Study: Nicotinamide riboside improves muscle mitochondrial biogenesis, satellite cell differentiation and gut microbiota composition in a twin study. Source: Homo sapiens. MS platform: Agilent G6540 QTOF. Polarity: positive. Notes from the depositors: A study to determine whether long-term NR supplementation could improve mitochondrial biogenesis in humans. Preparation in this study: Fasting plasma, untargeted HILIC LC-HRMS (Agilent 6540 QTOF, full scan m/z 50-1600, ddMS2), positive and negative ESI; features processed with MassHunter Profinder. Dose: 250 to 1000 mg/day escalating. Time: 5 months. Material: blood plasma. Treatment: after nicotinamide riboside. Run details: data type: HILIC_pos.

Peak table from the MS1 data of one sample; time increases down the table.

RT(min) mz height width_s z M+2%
8.77 139.051 3.9e2 15 - -
8.79 538.536 4.5e2 25 - -
8.80 177.956 4.0e2 7 - -
8.83 237.232 7.5e2 7 - -
8.83 199.129 5.5e2 6 - -
8.83 212.145 5.2e2 16 - -
8.84 193.143 8.6e2 13 - -
8.84 112.040 5.4e2 21 - -
8.84 211.087 4.6e2 6 - -
8.85 165.112 6.0e2 8 - -
8.85 227.154 5.0e2 6 - -
8.85 243.288 4.4e2 7 - -
8.86 527.433 4.2e2 10 - -
8.86 239.083 4.0e2 22 - -
8.88 310.311 9.9e2 28 - -
8.88 145.985 5.8e2 29 - -
8.88 229.199 5.7e2 12 - -
8.88 614.482 5.6e2 27 - -
8.88 195.186 5.3e2 7 - -
8.89 428.337 5.5e2 51 - -
8.89 312.362 5.0e2 4 - -
8.89 124.039 4.9e2 7 - -
8.90 208.133 6.0e2 27 - -
8.90 123.055 5.4e2 5 - -
8.90 137.070 5.0e2 13 - -
8.94 273.254 3.9e2 4 - -
8.95 439.381 5.0e2 27 - -
8.96 152.947 5.7e2 10 - -
8.96 395.355 4.6e2 13 - -
8.96 308.295 4.6e2 8 - -
8.96 316.321 4.2e2 35 - -
8.96 90.935 4.0e2 18 - -
8.98 408.369 8.1e2 12 - -
8.98 237.234 4.7e2 4 - -
8.99 279.160 5.4e2 11 - -
9.01 226.179 5.9e2 12 - -
9.02 165.111 4.4e2 9 - -
9.03 468.389 6.5e2 27 - -
9.03 707.489 4.0e2 22 - -
9.04 104.070 1.0e3 4 - -
9.04 384.399 6.8e2 4 - -
9.04 225.132 6.4e2 27 - -
9.04 139.050 5.0e2 7 - -
9.06 408.363 4.2e2 5 - -
9.06 128.081 4.1e2 7 - -
9.07 398.372 5.3e2 7 - -
9.09 271.916 6.1e2 20 - -
9.09 177.957 5.9e2 15 - -
9.09 212.144 5.8e2 7 - -
9.09 924.017 4.2e2 35 - -
9.10 413.266 5.0e2 12 - -
9.10 211.003 5.0e2 15 - -
9.11 537.535 7.9e2 32 - -
9.11 237.231 7.8e2 11 - -
9.11 123.084 7.4e2 16 - -
9.11 239.148 5.5e2 3 - -
9.11 279.160 4.9e2 2 - -
9.12 272.233 4.9e2 6 - -
9.12 325.203 3.9e2 4 - -
9.13 255.946 6.8e2 7 - -
9.13 145.076 4.1e2 13 - -
9.13 223.217 3.8e2 7 - -
9.15 227.174 6.0e2 9 - -
9.15 214.916 3.9e2 5 - -
9.17 199.141 4.9e2 9 - -
9.17 136.931 3.9e2 20 - -
9.18 395.166 4.3e2 7 - -
9.19 151.035 5.4e2 12 - -
9.20 369.387 5.2e2 10 - -
9.21 336.323 7.1e2 11 - -
9.22 222.113 1.0e3 14 - -
9.22 229.199 6.2e2 17 - -
9.22 111.092 3.9e2 4 - -
9.23 145.984 4.0e2 10 - -
9.25 193.140 8.1e2 4 - -
9.25 237.234 6.3e2 21 - -
9.25 239.146 6.2e2 5 - -
9.25 199.130 5.4e2 9 - -
9.25 226.158 4.5e2 14 - -
9.27 103.050 7.5e2 9 - -
9.27 227.176 5.6e2 4 - -
9.27 538.536 3.9e2 12 - -
9.29 137.070 5.4e2 12 - -
9.29 384.402 5.0e2 13 - -
9.29 428.334 4.8e2 5 - -
9.29 556.442 4.7e2 14 - -
9.31 109.076 1.3e3 18 - -
9.31 512.415 5.9e2 18 - -
9.31 226.180 5.7e2 13 - -
9.31 540.446 4.2e2 8 - -
9.32 235.000 7.7e2 18 - -
9.32 452.395 6.3e2 33 - -
9.33 193.143 1.1e3 4 - -
9.33 316.320 4.6e2 26 - -
9.33 408.364 4.2e2 6 - -
9.33 707.491 4.0e2 3 - -
9.35 143.118 5.1e2 5 - -
9.35 384.399 5.0e2 4 - -
9.35 165.112 4.4e2 9 - -
9.35 133.075 4.3e2 16 - -
9.35 251.183 3.9e2 4 - -
9.36 239.081 5.5e2 9 - -
9.36 428.341 5.3e2 6 - -
9.36 212.143 5.0e2 17 - -
9.37 195.185 6.3e2 30 - -
9.37 422.327 3.9e2 5 - -
9.38 322.285 5.2e2 24 - -
9.38 235.093 4.9e2 10 - -
9.38 193.930 4.6e2 12 - -
9.39 244.192 7.9e2 6 - -
9.39 614.484 5.9e2 23 - -
9.39 112.039 5.7e2 3 - -
9.40 419.313 5.3e2 9 - -
9.40 540.445 4.9e2 6 - -
9.40 211.001 4.2e2 4 - -
9.41 199.134 4.4e2 5 - -
9.41 325.198 4.3e2 9 - -
9.43 146.080 3.8e2 12 - -
9.44 336.326 6.3e2 16 - -
9.44 279.160 5.2e2 15 - -
9.44 243.288 4.0e2 24 - -
9.45 152.946 4.1e2 12 - -
9.46 428.334 5.7e2 8 - -
9.47 276.196 8.7e2 13 - -
9.47 225.129 7.2e2 7 - -
9.48 422.326 4.1e2 5 - -
9.50 384.405 6.8e2 7 - -
9.50 145.985 4.9e2 27 - -
9.50 272.232 4.4e2 16 - -
9.50 924.014 4.2e2 20 - -
9.51 211.086 4.8e2 9 - -
9.51 284.294 4.3e2 9 - -
9.52 141.959 1.1e3 10 - -
9.52 584.475 4.0e2 10 - -
9.53 340.352 5.5e2 10 - -
9.53 111.055 5.5e2 7 - -
9.54 229.199 4.9e2 11 - -
9.55 237.232 5.4e2 12 - -
9.56 172.956 6.2e2 18 - -
9.56 408.367 5.8e2 21 - -
9.56 364.336 4.9e2 8 - -
9.59 707.486 5.2e2 4 - -
9.60 226.159 6.3e2 10 - -
9.60 358.365 5.3e2 12 - -
9.60 540.447 4.5e2 6 - -
9.60 150.128 3.9e2 5 - -
9.61 199.131 4.3e2 7 - -
9.62 112.039 4.8e2 12 - -
9.62 483.408 4.7e2 7 - -
9.62 227.173 4.4e2 4 - -
9.63 225.131 6.5e2 18 - -
9.64 369.382 4.0e2 18 - -
9.65 142.097 7.2e2 15 - -
9.65 143.117 6.3e2 9 - -
9.65 199.141 5.6e2 12 - -
9.65 124.039 4.0e2 8 - -
9.66 336.323 5.8e2 31 - -
9.66 135.045 4.7e2 3 - -
9.67 675.676 4.7e2 15 - -
9.67 413.268 4.6e2 6 - -
9.67 84.959 4.1e2 14 - -
9.69 208.133 7.4e2 20 - -
9.69 239.080 5.4e2 17 - -
9.69 340.352 3.9e2 5 - -
9.70 272.235 3.9e2 3 - -
9.72 227.177 5.6e2 10 - -
9.72 226.180 5.3e2 6 - -
9.73 384.406 6.9e2 4 - -
9.73 145.076 6.6e2 7 - -
9.74 384.402 8.0e2 24 - -
9.74 570.456 5.4e2 22 - -
9.74 123.054 5.4e2 6 - -
9.74 218.984 5.2e2 10 - -
9.75 584.474 5.3e2 5 - -
9.75 496.420 4.8e2 4 - -
9.75 614.488 4.6e2 9 - -
9.76 393.290 6.3e2 26 - -
9.77 340.347 4.1e2 8 - -
9.78 322.286 4.8e2 9 - -
9.78 271.917 4.6e2 10 - -
9.79 119.089 1.2e3 53 - -
9.79 226.162 5.5e2 18 - -
9.79 658.511 4.4e2 4 - -
9.79 372.346 3.8e2 13 - -
9.81 279.159 6.6e2 19 - -
9.81 428.379 4.3e2 3 - -
9.82 237.233 8.2e2 10 - -
9.82 325.202 5.2e2 6 - -
9.83 540.447 5.0e2 18 - -
9.83 124.039 4.0e2 9 - -
9.85 199.131 7.6e2 16 - -
9.85 123.086 7.3e2 5 - -
9.85 358.368 6.7e2 8 - -
9.87 428.337 5.6e2 15 - -
9.87 273.255 4.5e2 12 - -
9.88 227.173 6.7e2 5 - -
9.88 203.064 4.6e2 21 - -
9.89 408.366 4.5e2 9 - -
9.89 182.138 4.0e2 6 - -
9.90 196.124 4.3e2 3 - -
